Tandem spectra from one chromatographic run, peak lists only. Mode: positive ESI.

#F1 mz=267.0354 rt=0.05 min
73.047; 9999
91.058; 8666
114.074; 430
211.027; 521
225.043; 702
227.022; 1044
229.002; 3655
240.947; 398
247.013; 434
248.989; 452
251.005; 841
252.983; 2652
265.020; 2107
267.035; 2109

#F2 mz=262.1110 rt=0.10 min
73.047; 4462
91.058; 5434
114.074; 461
135.161; 399
138.973; 379
218.259; 359
219.890; 957
221.084; 961
222.927; 408
239.067; 453
239.095; 9999
248.191; 377

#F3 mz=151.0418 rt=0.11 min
55.016; 2446
67.055; 4401
73.048; 3794
75.044; 5385
77.024; 2361
81.071; 3564
93.055; 5307
95.034; 3012
95.086; 4780
100.936; 5278
105.071; 3359
109.065; 3300
123.081; 4892
151.041; 9999

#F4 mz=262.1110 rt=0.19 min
54.987; 330
73.047; 4985
91.058; 5219
171.065; 395
199.774; 383
221.084; 1257
224.271; 718
239.095; 9999

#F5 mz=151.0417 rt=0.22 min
67.055; 2678
73.047; 3130
75.027; 2900
81.070; 2925
87.018; 1787
91.058; 4746
93.055; 3154
95.086; 5327
100.936; 5981
105.070; 2456
109.065; 2502
109.102; 2391
123.081; 3420
151.042; 9999

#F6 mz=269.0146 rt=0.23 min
73.047; 9999
75.044; 2555
91.058; 9788
92.057; 779
93.054; 2515
228.999; 1045
229.022; 1075
230.999; 3192
250.985; 763
253.003; 957
254.959; 1358
254.987; 3278
266.999; 3053
267.024; 1461

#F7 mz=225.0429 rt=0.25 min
50.921; 114
73.047; 212
75.044; 168
91.058; 280
93.055; 248
205.884; 113
207.032; 219
209.010; 216
209.031; 193
211.009; 192
225.043; 9999

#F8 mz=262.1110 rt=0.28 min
73.047; 4509
91.058; 5312
195.939; 343
195.986; 425
221.085; 799
239.095; 9999
239.124; 461

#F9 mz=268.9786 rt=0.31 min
80.114; 318
187.816; 344
224.259; 614
229.874; 396
268.978; 9999

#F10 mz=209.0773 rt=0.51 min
140.056; 612
158.066; 4729
162.994; 898
168.051; 615
176.077; 2539
181.083; 145
186.010; 177
186.061; 9999
204.072; 2036
209.078; 655

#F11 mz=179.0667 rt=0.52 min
97.015; 111
100.025; 120
115.024; 1135
133.035; 8197
138.040; 509
151.045; 4199
156.013; 125
156.019; 116
156.051; 9999
174.025; 1243
174.061; 3886
179.066; 1214

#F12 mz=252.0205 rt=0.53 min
144.984; 174
162.994; 911
185.015; 101
190.989; 113
191.025; 577
201.010; 301
203.004; 112
203.025; 2654
210.995; 191
219.020; 1319
221.219; 205
229.004; 866
247.015; 9999

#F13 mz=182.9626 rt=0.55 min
68.983; 196
86.993; 219
98.978; 900
105.004; 254
116.989; 2016
126.973; 408
134.999; 5712
144.983; 1510
153.009; 3093
154.967; 213
160.064; 304
160.082; 222
162.994; 9999
172.978; 1066

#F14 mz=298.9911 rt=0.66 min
80.948; 9867
82.946; 9247
146.816; 496
164.920; 622
180.895; 9193
182.892; 1546
192.971; 467
205.068; 1193
217.179; 2976
240.851; 834
241.032; 898
263.015; 9999
281.025; 3391
285.005; 597

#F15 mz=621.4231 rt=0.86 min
74.097; 9999
147.185; 915
169.150; 448
183.162; 5649
185.160; 1520
216.934; 387
218.207; 2118
303.338; 612
310.090; 398

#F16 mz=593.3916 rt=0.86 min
74.097; 9999
147.186; 921
150.145; 609
183.162; 4965
185.159; 1080
502.718; 560
569.779; 713

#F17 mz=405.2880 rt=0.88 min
74.097; 9999
178.165; 516
185.159; 1124
303.313; 1053
303.347; 727

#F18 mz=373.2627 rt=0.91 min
52.972; 418
74.097; 9999
178.966; 404
183.162; 1211
292.199; 426

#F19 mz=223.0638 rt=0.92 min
73.047; 1932
90.899; 1506
91.058; 2859
209.011; 2165
216.991; 9999
223.063; 4167

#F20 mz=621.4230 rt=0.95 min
63.010; 362
74.097; 9999
147.186; 971
158.880; 399
183.163; 5107
185.161; 1075

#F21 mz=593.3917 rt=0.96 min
74.097; 9999
119.012; 701
147.186; 1009
183.162; 6259
185.160; 1623
195.801; 618
303.326; 1722
304.357; 627

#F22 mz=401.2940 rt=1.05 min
68.948; 147
74.097; 9999
93.123; 179
147.186; 515
150.878; 154
183.162; 1542
190.994; 178
216.879; 1080
303.320; 296

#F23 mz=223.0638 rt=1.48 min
92.029; 1732
119.977; 1539
120.081; 9999
166.086; 3964
205.099; 1660
205.134; 3110
207.033; 2273
223.064; 3650

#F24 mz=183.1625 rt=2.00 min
57.071; 612
72.938; 477
74.097; 9999
81.070; 343
102.948; 284
113.964; 2585
117.966; 290
131.974; 1433
132.959; 406
140.983; 386
141.958; 322
155.975; 1138
159.969; 772
177.956; 367

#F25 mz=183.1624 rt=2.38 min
56.943; 408
57.071; 526
72.938; 364
74.097; 9999
97.969; 350
102.949; 391
113.964; 2214
131.974; 1213
139.982; 380
141.959; 476
155.975; 741
159.946; 386
159.970; 348
177.955; 395

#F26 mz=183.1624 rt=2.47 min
56.943; 375
57.071; 966
72.938; 718
74.097; 9999
90.948; 331
95.086; 280
113.964; 2981
131.974; 1241
132.960; 432
140.982; 327
141.959; 482
155.975; 696
159.969; 576
177.957; 392

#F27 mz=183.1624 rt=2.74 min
57.071; 539
72.938; 846
74.097; 9999
90.948; 350
113.964; 3344
123.081; 423
131.974; 1549
132.960; 387
139.983; 524
140.983; 396
155.974; 1265
159.946; 478
159.969; 801
177.957; 432

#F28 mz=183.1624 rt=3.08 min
57.071; 743
72.938; 1173
74.097; 9999
90.948; 646
97.970; 509
102.948; 432
113.964; 4714
131.975; 2166
132.959; 609
141.958; 665
155.975; 1271
159.944; 494
159.969; 1013
177.956; 797

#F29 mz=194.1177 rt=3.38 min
58.066; 3247
135.044; 9550
141.970; 1056
170.974; 882
176.070; 579
179.047; 459
194.117; 9999

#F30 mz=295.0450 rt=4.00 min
68.998; 387
83.990; 238
151.029; 264
178.997; 386
193.013; 2800
195.029; 6371
198.041; 217
211.024; 878
215.100; 240
217.013; 1655
220.983; 350
221.008; 9999
263.018; 1368

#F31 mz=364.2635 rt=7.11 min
74.097; 1100
81.070; 745
84.081; 924
91.054; 618
105.070; 842
115.054; 740
117.070; 767
131.086; 742
134.096; 1456
145.101; 1092
148.112; 632
164.107; 1266
176.107; 913
364.263; 9999

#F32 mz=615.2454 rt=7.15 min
216.785; 1693
216.810; 904
240.102; 875
243.112; 1565
311.138; 1064
420.191; 954
446.172; 1997
453.201; 949
464.181; 9999
526.230; 1164
535.233; 2175
543.258; 2376
553.244; 3994
571.254; 2265

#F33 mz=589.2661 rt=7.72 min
106.065; 856
136.076; 915
217.859; 2402
287.140; 1162
311.138; 1793
374.186; 860
392.195; 1463
402.180; 1490
420.193; 3078
430.179; 1165
446.168; 1249
448.187; 9999
464.182; 1327
553.245; 1022

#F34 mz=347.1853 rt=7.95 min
59.020; 577
77.985; 656
123.041; 680
158.032; 618
186.104; 1013
187.075; 9081
219.102; 5966
221.831; 642
227.143; 810
269.154; 1587
315.159; 9999
329.174; 1048
347.183; 6357

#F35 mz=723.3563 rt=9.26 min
61.895; 448
216.814; 3112
216.841; 856
293.895; 564
303.331; 1338
324.977; 509
439.311; 465
487.273; 514
546.471; 448
561.301; 3364
685.813; 525
723.356; 9999

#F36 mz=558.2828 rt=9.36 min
56.050; 3176
79.030; 555
102.055; 9999
236.872; 652
492.000; 604

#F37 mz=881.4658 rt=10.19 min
61.029; 482
67.055; 833
73.029; 492
79.055; 676
81.070; 585
91.055; 721
184.073; 979
243.083; 614
303.067; 546
303.333; 1044
547.251; 1279
575.281; 1225
845.481; 468
881.468; 9999

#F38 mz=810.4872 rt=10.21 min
60.082; 431
67.055; 335
79.055; 389
81.071; 330
86.097; 1859
87.100; 334
91.055; 418
93.071; 299
125.000; 1005
131.086; 358
145.101; 282
184.073; 9999
185.077; 1947
186.078; 640

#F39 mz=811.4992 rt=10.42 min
60.082; 419
67.055; 460
81.071; 379
86.097; 2035
87.100; 366
91.055; 443
93.070; 420
95.086; 336
125.000; 1078
133.101; 324
184.073; 9999
185.077; 2729
186.078; 1147
517.276; 442

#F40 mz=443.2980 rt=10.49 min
67.055; 287
74.097; 581
185.031; 310
303.318; 392
317.206; 377
385.292; 1640
443.294; 9999

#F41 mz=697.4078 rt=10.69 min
184.073; 2242
185.077; 573
261.147; 761
287.160; 1070
303.327; 1306
382.212; 777
395.218; 669
474.272; 863
483.285; 605
543.306; 1874
619.377; 1134
637.386; 1251
679.394; 588
697.405; 9999

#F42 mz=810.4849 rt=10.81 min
60.081; 496
71.074; 146
79.055; 118
86.097; 1948
87.100; 291
104.107; 164
125.000; 1130
184.074; 9999
184.112; 113
185.077; 1759
186.078; 593
216.764; 209
534.280; 130
810.482; 998

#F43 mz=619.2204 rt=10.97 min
443.224; 2113
457.203; 3310
471.219; 2651
472.227; 9999
473.197; 1057
483.182; 1087
486.204; 1016
487.212; 3752
488.221; 2644
497.198; 3562
498.205; 2763
515.206; 1265
532.211; 8598
559.198; 1099

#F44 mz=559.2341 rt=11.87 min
216.916; 703
303.313; 197
425.175; 180
440.200; 233
441.205; 310
468.196; 637
484.189; 1811
485.200; 255
499.212; 594
500.220; 1233
512.185; 2076
527.208; 2458
544.209; 253
559.234; 9999

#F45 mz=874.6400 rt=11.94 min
74.097; 7060
217.037; 3152
303.340; 748
460.221; 1382
461.225; 1963
462.235; 2141
533.252; 1219
534.258; 5595
535.261; 9496
536.263; 5786
593.271; 2405
594.278; 7543
595.281; 9999
596.285; 6533

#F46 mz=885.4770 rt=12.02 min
198.965; 541
270.986; 2405
286.982; 391
288.997; 445
301.211; 446
329.027; 3698
347.197; 1037
547.233; 2213
583.252; 7216
606.253; 385
607.257; 1068
629.236; 3471
657.344; 396
885.473; 9999

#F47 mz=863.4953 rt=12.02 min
74.097; 254
249.004; 241
270.985; 218
303.326; 526
313.273; 691
325.213; 1064
329.027; 296
335.257; 225
353.265; 893
399.250; 1765
583.251; 435
607.252; 467
637.480; 9999
863.489; 810

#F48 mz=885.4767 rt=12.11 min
182.970; 201
198.965; 652
228.975; 282
270.986; 2153
286.980; 307
288.996; 600
301.212; 445
329.028; 3552
347.195; 1020
547.234; 554
583.252; 7441
607.256; 462
629.237; 2944
885.475; 9999

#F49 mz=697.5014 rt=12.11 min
74.097; 1389
75.101; 206
101.077; 152
159.165; 148
339.290; 270
359.219; 1653
399.977; 147
415.245; 248
543.364; 173
579.848; 172
697.501; 9999

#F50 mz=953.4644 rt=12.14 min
198.964; 365
270.985; 1146
288.996; 280
301.208; 455
303.315; 414
303.349; 381
327.011; 283
329.028; 2108
347.195; 338
583.252; 5361
629.238; 1784
645.550; 268
885.476; 9999
885.902; 281

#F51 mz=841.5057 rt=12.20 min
61.029; 471
67.055; 419
73.029; 409
85.029; 505
85.944; 494
95.086; 408
243.083; 345
259.080; 655
300.292; 329
313.274; 380
497.311; 1655
517.277; 2888
615.494; 1650
773.518; 9999

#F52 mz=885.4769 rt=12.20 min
198.964; 551
228.976; 256
270.985; 2154
286.981; 259
288.997; 434
301.212; 393
329.027; 3081
347.196; 840
547.235; 448
583.145; 214
583.252; 6376
607.256; 290
629.238; 2566
885.476; 9999

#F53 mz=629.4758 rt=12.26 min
69.940; 307
74.096; 323
123.124; 337
135.017; 309
138.983; 324
140.953; 331
246.729; 340
303.325; 837
317.209; 1373
318.281; 319
362.100; 315
373.236; 1198
506.243; 299
629.475; 9999

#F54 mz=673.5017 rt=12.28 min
74.097; 723
90.977; 256
129.988; 298
164.024; 227
197.975; 245
216.896; 1792
265.962; 296
303.320; 491
325.900; 278
346.122; 263
391.244; 1968
673.500; 9999

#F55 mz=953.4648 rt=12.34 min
74.097; 169
86.997; 168
198.966; 172
228.974; 200
270.986; 1330
288.996; 292
301.213; 281
329.027; 1968
345.020; 262
347.194; 562
450.228; 178
583.252; 4978
629.237; 2148
885.477; 9999

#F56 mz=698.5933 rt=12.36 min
57.071; 1199
74.097; 9999
469.276; 158
470.282; 292

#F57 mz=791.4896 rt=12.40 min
61.029; 373
69.034; 228
71.086; 214
73.029; 308
81.070; 188
85.029; 423
91.040; 537
95.086; 316
97.029; 386
285.242; 270
311.259; 307
469.278; 1452
495.293; 2356
723.502; 9999

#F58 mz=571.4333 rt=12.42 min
51.064; 540
89.061; 1136
134.889; 729
315.193; 1171
571.432; 9999

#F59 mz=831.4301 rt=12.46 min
86.097; 861
87.982; 478
146.982; 1605
198.965; 601
270.986; 2311
303.308; 911
303.345; 732
321.179; 850
329.028; 3222
555.221; 4797
603.221; 4636
648.497; 747
669.539; 520
831.424; 9999

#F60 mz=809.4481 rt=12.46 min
60.082; 483
74.097; 225
86.097; 1828
87.100; 199
104.107; 216
125.000; 685
184.073; 9999
184.102; 223
185.077; 1267
325.235; 467
373.236; 345
441.765; 186
542.508; 213
583.432; 2925

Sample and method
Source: Desmarestia viridis
Mass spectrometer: Q Exactive HF
Preparation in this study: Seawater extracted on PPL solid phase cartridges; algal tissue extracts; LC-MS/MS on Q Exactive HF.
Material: algal tissue extract
Setting: kelp forest site 2
Dataset: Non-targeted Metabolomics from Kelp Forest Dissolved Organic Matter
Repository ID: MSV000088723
